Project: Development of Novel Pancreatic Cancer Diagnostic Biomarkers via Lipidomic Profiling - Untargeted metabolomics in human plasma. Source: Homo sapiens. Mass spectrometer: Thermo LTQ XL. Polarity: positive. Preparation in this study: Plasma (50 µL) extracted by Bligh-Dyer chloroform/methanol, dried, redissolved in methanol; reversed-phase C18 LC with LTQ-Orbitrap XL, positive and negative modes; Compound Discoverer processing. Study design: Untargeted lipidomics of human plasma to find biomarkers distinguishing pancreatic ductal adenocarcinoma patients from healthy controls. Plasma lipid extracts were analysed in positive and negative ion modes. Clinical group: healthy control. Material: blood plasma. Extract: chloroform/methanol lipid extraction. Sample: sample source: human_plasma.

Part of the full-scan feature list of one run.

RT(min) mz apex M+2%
9.56 185.096 3.2e5 -
9.56 104.114 1.8e5 -
9.58 391.282 2.3e5 -
9.58 276.215 1.8e5 -
9.58 260.192 3.0e5 -
9.69 157.082 4.2e5 -
9.74 801.681 3.3e5 -
9.74 100.998 2.3e5 -
9.96 391.282 1.7e5 -
10.07 536.574 5.8e5 -
10.07 100.998 2.2e5 -
10.12 258.278 9.2e5 -
10.16 171.098 2.3e5 -
10.17 100.998 2.1e5 -
10.25 494.527 3.5e5 -
10.30 270.314 3.0e6 -
10.53 815.696 4.0e5 -
10.71 286.309 5.8e6 -
10.71 650.641 2.4e5 -
10.83 100.998 2.3e5 -
10.98 494.563 5.8e5 -
11.01 100.998 2.3e5 -
11.32 260.192 2.1e5 -
12.01 522.558 4.3e5 -
12.01 544.540 2.5e5 -
12.46 157.061 2.7e5 -
12.65 367.334 9.2e5 -
12.65 369.350 3.4e5 -
12.67 157.066 2.6e5 -
13.20 369.350 2.5e5 -
13.29 260.192 2.0e5 -
13.34 282.174 2.0e5 -
13.56 282.174 2.0e5 -
13.65 260.192 2.3e5 -
13.67 90.976 2.4e5 -
13.67 282.174 2.2e5 -
13.70 369.350 3.1e5 -
13.95 260.192 2.0e5 -
14.13 260.192 2.1e5 -
14.23 282.174 2.1e5 -
14.34 550.589 2.9e5 -
14.35 572.571 2.2e5 -
14.37 533.524 8.4e5 -
14.46 143.045 8.0e5 -
14.46 157.060 3.4e5 -
14.47 100.998 3.0e5 -
14.56 185.092 1.1e6 -
14.56 226.950 5.1e5 -
14.56 158.963 4.1e5 -
14.56 115.014 3.8e5 -
14.56 90.976 3.4e5 -
14.60 410.470 3.7e5 -
14.61 195.035 2.4e5 -
14.83 282.174 2.5e5 -
14.91 671.571 4.0e5 -
14.99 666.615 3.7e5 -
15.14 157.066 2.7e5 -
15.25 369.349 9.8e5 -
15.48 370.353 2.7e5 -
15.72 157.061 2.2e5 -
15.83 90.976 2.6e5 -
15.90 282.174 2.2e5 -
16.08 158.963 3.2e5 -
16.12 90.976 2.4e5 -
16.17 104.114 1.9e5 -
16.29 157.061 2.6e5 -
16.31 391.282 1.8e5 -
16.42 260.192 2.5e5 -
16.42 391.282 1.9e5 -
16.60 149.116 1.6e5 -
16.76 309.202 1.3e5 -
16.86 282.174 1.6e5 -
16.87 149.116 1.6e5 -
16.91 391.282 1.8e5 -
17.00 876.797 1.6e5 -
17.18 209.051 9.1e5 -
17.33 195.035 5.6e5 -
17.36 438.501 8.3e5 -
17.39 522.595 3.0e5 -
17.55 281.171 1.7e6 -
17.55 171.098 4.8e5 -
17.59 158.963 3.2e6 -
17.59 90.976 3.0e6 -
17.60 83.046 3.6e6 -
17.62 226.950 4.3e6 -
17.62 294.937 9.2e5 -
17.63 362.924 7.2e5 -
17.63 115.036 4.6e5 -
17.66 157.082 9.3e5 -
17.75 185.092 4.0e5 -
17.75 220.933 3.9e5 -
17.77 152.946 4.8e5 -
17.84 205.074 1.6e7 -
17.84 145.016 1.5e7 -
17.84 191.022 2.9e6 -
17.84 161.065 1.7e6 -
17.84 274.974 1.5e6 -
17.84 163.027 9.1e5 -
17.84 189.096 8.6e6 13
17.84 129.039 1.9e6 -
17.84 177.043 1.4e6 -
17.85 177.013 1.0e6 -
17.97 221.046 3.9e5 -
17.98 152.946 3.7e5 -
18.31 62.068 3.6e5 -
18.32 121.121 3.4e7 -
18.32 195.035 4.1e5 -
18.68 62.067 3.7e5 -
18.79 115.036 3.4e5 -
19.23 115.036 3.4e5 -
19.38 121.121 3.0e7 -
19.47 62.068 3.8e5 -
19.48 115.036 4.1e5 -
19.76 62.067 3.5e5 -
19.91 115.036 3.6e5 -
